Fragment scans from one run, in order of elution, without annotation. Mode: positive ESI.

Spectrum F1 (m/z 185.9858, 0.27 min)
<peaks>
74.950|10.6
84.960|12.2
90.949|100.0
93.955|10.6
100.945|30.0
108.957|9.7
113.965|78.0
116.971|90.7
117.980|40.9
118.967|13.2
126.966|10.2
127.974|10.1
128.952|9.5
136.954|26.6
</peaks>

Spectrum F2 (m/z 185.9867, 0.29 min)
<peaks>
81.074|9.6
90.948|64.5
97.971|11.9
98.964|14.2
100.945|14.5
102.957|14.8
113.965|52.4
116.972|100.0
117.979|31.8
118.941|24.6
118.968|16.1
126.967|17.1
128.953|10.6
131.978|17.6
</peaks>

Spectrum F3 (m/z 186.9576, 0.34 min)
<peaks>
74.952|24.9
90.948|100.0
98.985|15.7
108.959|25.3
112.964|15.3
113.966|25.3
115.931|18.8
117.970|17.9
118.943|72.1
118.968|49.3
125.112|15.3
136.951|39.7
144.924|15.7
145.925|14.8
</peaks>

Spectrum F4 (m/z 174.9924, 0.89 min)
<peaks>
78.995|11.6
84.960|100.0
87.956|10.2
88.954|7.1
100.994|6.2
111.044|10.2
114.994|5.7
117.934|9.7
119.080|8.2
128.988|6.2
136.994|7.1
146.996|6.8
149.018|12.5
153.960|7.1
</peaks>

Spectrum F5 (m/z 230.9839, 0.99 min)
<peaks>
90.948|100.0
100.943|36.7
100.968|60.9
113.963|96.7
114.969|49.3
118.942|98.1
128.950|53.5
134.970|40.5
135.950|27.0
137.956|31.2
144.964|33.0
161.955|33.0
162.971|47.0
179.971|40.9
</peaks>

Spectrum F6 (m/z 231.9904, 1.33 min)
<peaks>
90.947|100.0
100.943|20.2
100.968|33.3
108.959|18.0
113.964|18.8
116.963|36.0
117.944|32.9
118.942|27.1
118.982|25.5
131.975|25.0
136.955|21.8
136.992|19.6
144.958|34.5
180.977|17.2
</peaks>

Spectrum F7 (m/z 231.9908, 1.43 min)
<peaks>
74.952|41.7
89.940|25.2
90.948|91.8
100.943|35.2
100.968|74.4
113.963|23.5
116.963|45.7
117.939|26.3
117.969|35.8
118.943|100.0
118.980|54.9
134.975|46.4
136.954|25.9
162.967|25.6
</peaks>

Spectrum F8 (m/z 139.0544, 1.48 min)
<peaks>
79.021|100.0
79.058|11.0
97.028|8.6
121.038|22.3
128.990|14.1
</peaks>

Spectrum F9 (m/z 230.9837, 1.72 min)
<peaks>
84.950|20.6
90.948|100.0
100.932|18.2
100.969|32.3
107.943|17.4
114.970|16.0
116.962|19.5
118.950|19.0
128.948|23.5
131.973|18.7
136.951|26.7
144.952|19.0
153.958|24.6
174.089|19.8
</peaks>

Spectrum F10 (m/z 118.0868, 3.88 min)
<peaks>
74.938|10.0
75.938|14.8
76.932|36.9
92.948|16.6
93.004|12.1
94.944|100.0
104.939|10.3
105.931|6.2
113.944|7.2
118.088|37.6
</peaks>

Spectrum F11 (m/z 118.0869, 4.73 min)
<peaks>
74.935|12.0
75.946|8.1
76.934|26.6
77.938|8.5
93.955|12.7
94.945|75.3
96.942|12.7
103.055|15.1
104.942|21.2
112.953|13.5
118.086|100.0
</peaks>

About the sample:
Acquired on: maXis
Run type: pooled QC
Method: aqueous extract
Data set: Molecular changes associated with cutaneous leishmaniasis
